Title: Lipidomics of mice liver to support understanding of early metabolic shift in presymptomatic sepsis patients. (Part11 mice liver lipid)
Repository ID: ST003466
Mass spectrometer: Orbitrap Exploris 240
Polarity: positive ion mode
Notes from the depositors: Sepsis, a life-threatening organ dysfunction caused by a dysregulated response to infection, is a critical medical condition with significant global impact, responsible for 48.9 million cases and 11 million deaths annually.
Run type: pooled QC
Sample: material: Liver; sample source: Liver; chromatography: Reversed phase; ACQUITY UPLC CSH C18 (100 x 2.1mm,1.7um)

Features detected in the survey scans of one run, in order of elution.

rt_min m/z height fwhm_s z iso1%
14.40 622.614 1.9e6 4 1 48
14.40 834.679 5.9e5 5 1 57
14.40 812.697 5.2e5 5 1 60
14.40 892.243 3.4e5 3 1 72
14.40 692.619 1.9e5 5 - -
14.40 697.574 1.8e5 5 - -
14.41 644.596 1.9e6 4 1 48
14.41 695.703 7.8e5 4 1 51
14.41 604.603 7.0e5 4 1 43
14.41 660.569 3.0e5 4 1 46
14.42 934.345 6.6e5 4 - -
14.42 935.346 6.6e5 4 1 77
14.43 1268.260 9.5e5 19 1 76
14.43 1266.261 8.0e5 15 - -
14.43 906.259 4.4e5 4 1 83
14.43 1262.355 1.8e5 3 1 114
14.44 1206.292 5.0e5 5 1 112
14.44 356.909 1.7e5 46 - -
14.45 1396.410 1.6e6 3 1 126
14.45 1056.276 1.1e6 5 - -
14.45 1389.310 4.5e5 5 - -
14.45 1369.164 4.5e5 3 1 112
14.45 1395.399 3.4e5 3 - -
14.45 1372.162 2.9e5 3 - -
14.45 220.935 2.6e5 41 - -
14.45 388.254 2.1e5 65 - -
14.46 1410.416 1.5e6 4 1 113
14.46 1057.276 1.2e6 5 1 89
14.46 1409.410 6.4e5 5 - -
14.46 1390.312 6.4e5 4 1 126
14.46 1382.290 3.6e5 13 - -
14.46 203.081 2.2e5 5 - -
14.46 806.588 2.1e5 5 - -
14.46 665.498 1.9e5 15 - -
14.47 1318.233 1.2e6 3 1 76
14.47 1384.289 4.8e5 28 - -
14.47 738.597 3.6e5 5 1 55
14.47 639.660 2.5e5 10 - -
14.47 759.567 2.4e5 8 3 72
14.47 728.569 2.3e5 3 - -
14.47 1478.242 1.9e5 20 1 76
14.48 707.703 1.8e6 5 1 51
14.48 693.689 5.3e5 3 1 58
14.48 749.749 3.7e5 3 - -
14.48 735.734 2.9e5 4 1 55
14.48 732.580 2.3e5 4 - -
14.48 692.665 1.8e5 3 - -
14.49 829.716 4.2e5 5 1 68
14.49 706.682 3.3e5 3 - -
14.51 836.657 2.9e5 7 1 55
14.54 592.676 1.5e6 4 1 46
14.54 1100.824 2.9e5 6 1 73
14.54 865.718 2.2e5 5 1 61
14.55 787.600 4.4e5 4 1 52
14.55 1322.322 3.8e5 17 1 127
14.55 656.583 3.8e5 7 1 52
14.55 782.645 3.0e5 4 1 59
14.55 712.644 1.8e5 7 1 44
14.56 906.260 1.4e6 4 - -
14.56 907.260 1.3e6 4 - -
14.56 908.258 1.2e6 4 1 50
14.56 824.654 8.7e5 5 1 64
14.56 846.637 3.5e5 5 1 70
14.56 661.538 1.9e5 7 1 44
14.56 803.575 1.9e5 5 1 74
14.56 897.747 1.8e5 5 1 65
14.58 682.598 7.3e5 4 1 46
14.58 891.319 4.0e5 3 1 69
14.58 687.554 3.6e5 4 1 42
14.58 738.660 2.9e5 4 1 55
14.59 1245.437 1.5e6 4 1 97
14.59 1244.436 1.2e6 4 - -
14.59 1230.402 5.9e5 4 1 101
14.59 1229.400 4.3e5 4 - -
14.59 890.319 4.2e5 3 - -
14.59 1216.397 3.9e5 4 1 98
14.59 576.535 2.4e5 36 - -
14.59 703.529 2.3e5 3 - -
14.59 1215.383 1.9e5 3 - -
14.60 708.614 4.9e5 5 1 58
14.60 569.433 4.4e5 21 1 33
14.60 713.569 3.0e5 5 1 43
14.60 764.676 2.8e5 5 1 55
14.60 590.551 1.8e5 18 - -
14.63 1206.303 9.4e5 5 1 87
14.63 1204.314 5.8e5 4 1 110
14.63 1262.367 3.8e5 4 1 99
14.63 734.629 1.9e5 7 1 48
14.63 1260.376 1.9e5 3 1 124
14.64 668.655 1.8e5 4 1 57
14.66 636.629 8.0e5 4 1 44
14.66 658.611 7.7e5 4 1 44
14.66 709.719 2.5e5 4 1 61
14.66 618.618 2.4e5 4 1 45
14.67 288.922 7.9e5 77 - -
14.67 1484.434 7.6e5 4 1 112
14.67 1465.331 5.9e5 4 1 78
14.67 1056.277 2.2e5 3 1 95
14.68 1498.465 1.5e6 4 1 111
14.68 1470.428 9.0e5 4 1 141
14.68 1483.428 3.7e5 4 - -
14.68 1463.328 3.3e5 4 1 122
14.68 1444.212 2.7e5 3 - -
14.68 1469.424 2.6e5 3 - -
14.68 1443.166 2.4e5 3 1 131
14.68 1444.639 2.2e5 3 - -
14.68 912.708 2.0e5 3 1 41
14.69 1176.856 1.7e6 5 1 80
14.69 870.695 1.9e5 4 - -
14.70 842.665 4.2e5 4 1 53
14.70 847.621 3.4e5 4 1 68
14.70 814.671 1.9e5 4 1 39
14.72 896.713 9.2e5 4 1 72
14.72 901.668 7.0e5 4 1 64
14.72 952.775 5.0e5 3 1 73
14.72 917.641 3.8e5 3 1 66
14.72 938.759 2.6e5 5 1 60
14.73 684.625 3.2e5 5 1 55
14.73 924.742 2.6e5 4 1 69
14.73 872.710 2.1e5 7 1 52
14.74 1145.348 1.6e6 3 1 95
14.74 1144.347 1.3e6 3 - -
14.74 662.645 3.7e5 5 1 54
14.74 536.577 2.2e5 3 1 47
14.74 1358.314 2.2e5 17 - -
14.75 1013.714 2.5e5 4 1 75
14.75 966.264 1.8e5 4 1 93
14.76 1009.364 5.2e5 4 1 94
14.76 1008.363 4.9e5 3 - -
14.77 607.566 1.5e6 4 1 44
14.77 684.651 1.1e6 4 1 54
14.77 670.635 1.1e6 4 1 39
14.77 698.665 5.5e5 4 1 46
14.77 341.305 5.2e5 4 1 18
14.77 715.546 5.1e5 4 1 48
14.77 705.517 3.1e5 4 1 53
14.77 939.790 3.0e5 4 1 54
14.77 625.577 2.9e5 4 1 44
14.77 1369.383 2.9e5 3 - -
14.77 846.292 2.4e5 4 1 83
14.77 1288.103 2.3e5 3 1 66
14.77 777.516 1.8e5 3 - -
14.77 1368.384 1.8e5 5 - -
14.78 668.619 2.6e5 5 1 43
14.80 1134.810 1.8e5 3 1 80
14.80 673.575 1.8e5 5 1 50
14.83 795.628 2.8e5 4 1 62
14.83 877.669 1.8e5 3 - -
14.84 803.594 6.9e5 6 1 58
14.84 1369.183 2.6e5 3 1 107
14.84 855.705 2.0e5 5 - -
14.85 1318.455 7.9e5 4 1 125
14.85 565.603 4.5e5 4 1 44
14.85 638.692 4.2e5 5 1 49
14.85 826.670 3.8e5 5 1 59
14.85 1291.417 3.7e5 3 1 87
14.85 1322.325 3.5e5 6 - -
14.85 1303.418 2.9e5 3 1 117
14.85 1290.415 2.8e5 3 - -
14.85 908.790 2.5e5 5 1 61
14.85 802.388 2.1e5 4 - -
14.85 1368.182 1.9e5 3 - -
14.85 913.748 1.8e5 6 1 74
14.86 754.650 7.1e5 4 1 55
14.86 775.579 6.6e5 4 1 47
14.86 1459.232 5.1e5 11 1 115
14.86 1458.231 3.5e5 11 - -
14.88 980.278 8.7e5 4 1 97
14.88 738.617 3.7e5 4 1 62
14.88 1278.333 3.1e5 3 1 126
14.90 723.734 7.1e5 5 1 51
14.90 632.634 6.3e5 4 1 44
14.90 688.600 3.0e5 4 1 48
14.90 780.629 2.4e5 4 1 67
14.92 1128.856 6.6e5 5 1 71
14.92 828.649 4.8e5 4 1 63
14.92 753.546 4.1e5 8 1 48
14.92 964.338 2.7e5 4 1 96
14.94 757.649 3.5e5 3 - -
14.95 1309.217 1.1e6 4 1 95
14.95 732.616 1.0e6 5 1 48
14.95 788.678 7.6e5 6 1 49
14.95 1308.216 7.5e5 5 - -
14.95 800.716 5.8e5 7 1 69
14.95 1365.280 4.2e5 5 1 89
14.95 684.614 3.4e5 12 - -
14.95 278.893 2.4e5 46 - -
14.96 926.759 7.7e5 4 1 68
14.96 786.701 5.0e5 9 1 53
14.96 870.692 4.2e5 4 1 51
14.96 1148.325 2.4e5 5 1 70
14.96 898.726 2.2e5 4 1 63
14.96 740.676 2.0e5 6 1 71
14.96 694.521 1.9e5 4 - -
14.97 843.696 4.4e5 4 - -
14.97 857.549 3.2e5 5 1 56
14.97 766.691 3.0e5 4 - -
14.97 875.651 2.9e5 5 1 57
14.97 1364.279 2.8e5 5 - -
14.97 1208.292 2.6e5 5 - -
